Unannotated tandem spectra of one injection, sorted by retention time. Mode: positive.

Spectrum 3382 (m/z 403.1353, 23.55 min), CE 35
133.0907:21 157.1564:9 165.0144:13 210.9779:20 217.1243:18 241.1097:100 247.0531:17 268.2981:23 285.0939:26 287.3131:12 297.3245:12 305.2567:19 311.2847:21 313.9883:8 322.2280:8 325.1815:8 329.0270:17 340.4140:83 343.1995:26 344.0210:11 345.2218:16 356.9722:17 359.2378:28 367.2776:16 367.9455:8 384.6591:45 385.2672:98 394.0030:19

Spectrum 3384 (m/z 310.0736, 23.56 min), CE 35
130.0553:5 130.9843:100 132.0532:4 161.9581:3 162.9773:7 166.1594:3 180.0693:16 181.0078:7 234.0050:2 235.0967:3 244.8948:31 247.0434:3 250.9791:7 263.1169:5 263.9520:3 265.0358:4 272.0182:35 277.9430:41 291.7757:14 293.1117:3 300.9733:90

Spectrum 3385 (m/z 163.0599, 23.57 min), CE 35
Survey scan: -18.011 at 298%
80.9240:2 82.9512:2 84.9128:11 89.0365:9 91.0058:4 100.9926:3 103.0112:18 104.8717:3 107.0331:37 115.0305:4 116.9197:98 118.9561:4 121.0082:32 127.0496:9 131.0612:5 135.0106:29 144.9976:100

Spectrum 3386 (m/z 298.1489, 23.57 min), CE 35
98.9600:4 101.0421:30 135.8463:5 163.1411:7 179.9483:6 184.0931:3 198.0407:5 200.2414:3 206.9592:3 210.0053:4 212.0608:3 220.1072:6 226.7386:10 239.0261:14 243.1691:3 245.0064:40 252.0722:10 253.0124:12 254.2735:8 257.0177:17 262.2793:30 263.0385:100 270.1828:9 280.0876:69 281.0781:48 282.0369:88 284.1194:10 288.8261:15

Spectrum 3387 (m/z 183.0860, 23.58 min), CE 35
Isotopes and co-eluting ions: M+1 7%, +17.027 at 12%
69.0138:3 111.0034:2 128.9892:8 136.9896:7 142.0136:8 146.9512:43 164.9528:100

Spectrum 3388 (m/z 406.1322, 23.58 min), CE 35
142.1339:7 144.9774:3 181.1896:34 189.9130:4 198.1683:5 207.1030:3 226.9869:100 239.9917:11 256.0332:7 287.1430:11 288.2897:7 288.9545:6 292.8597:3 299.9792:2 304.0185:9 324.2285:5 338.9465:14 358.0948:4 360.1284:14 361.3924:18 362.2542:4 387.9549:27 391.7744:5

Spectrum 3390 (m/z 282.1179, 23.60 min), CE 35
121.0653:4 131.0014:10 135.0758:4 136.0199:4 147.8717:4 152.0387:5 155.9382:9 159.9737:4 167.1809:5 169.8802:4 173.9641:42 178.0642:6 182.9461:5 194.1374:4 197.9819:6 199.9224:98 200.7764:15 207.0599:9 212.2339:4 235.8989:59 238.0601:6 246.1066:16 247.0740:11 250.0875:13 254.0652:10 263.8806:100 266.0756:60 267.2617:11

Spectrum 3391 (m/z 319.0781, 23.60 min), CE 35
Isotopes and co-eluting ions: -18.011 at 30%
123.1208:5 133.0285:6 137.0238:9 139.0534:4 147.0705:7 151.0647:4 157.0745:47 179.0965:58 185.0869:4 191.1828:3 197.0158:100 198.8483:4 203.1147:7 214.8580:5 219.0835:3 229.0476:11 229.7697:5 233.2375:6 257.0563:9 262.3227:7 272.8802:29 275.0037:6 277.9494:11 283.3284:6 291.0789:6 300.1771:10 301.2255:97 304.0357:3

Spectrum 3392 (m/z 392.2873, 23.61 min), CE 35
148.9703:100 150.0229:37 167.0172:22 168.0359:10 245.8699:2 261.3264:12 267.1124:3 277.1186:3 278.9185:7 279.9915:38 288.2499:3 301.9633:8 332.1721:5 332.8544:2 346.0776:6 347.0988:5 348.0356:6 348.7396:3 350.3388:2 364.2823:2

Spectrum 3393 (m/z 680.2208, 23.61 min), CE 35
255.1659:10 298.8040:17 307.0212:100 340.8215:45 365.2592:27 460.4577:29 472.1547:26 472.7699:13 538.0775:12 644.8576:28 662.0366:42 662.6983:19

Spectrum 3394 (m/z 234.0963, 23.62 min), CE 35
92.9835:5 100.8851:4 104.8668:10 108.9529:3 109.9433:3 122.0973:28 142.8687:3 144.1189:3 145.0410:4 161.9222:2 173.0617:3 176.9742:3 178.0652:3 186.1983:2 188.0587:9 189.1655:17 192.9078:100 195.8036:2 205.9319:11 210.8869:14 216.1525:49 217.1012:13 218.9518:20 221.0470:2 225.1086:3

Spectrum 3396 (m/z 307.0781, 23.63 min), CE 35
108.9023:4 126.9042:2 131.0328:3 133.0122:3 145.0142:14 173.1009:4 180.9344:3 188.9966:6 199.0239:3 208.9947:3 216.9808:3 235.1151:7 244.8774:3 247.1712:3 253.1266:3 261.1302:11 265.8412:5 271.2203:7 279.2136:2 289.0920:100 290.1026:3

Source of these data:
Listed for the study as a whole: Petroselinum crispum, blank sample
Instrument: LTQ-FT (Thermo Fisher Scientific)
Run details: organism: Petroselinum crispum; treatment: greenhouse grown, 15N labeled; cultivar: Paramount
Study: LC-MS analysis of parsley
Repository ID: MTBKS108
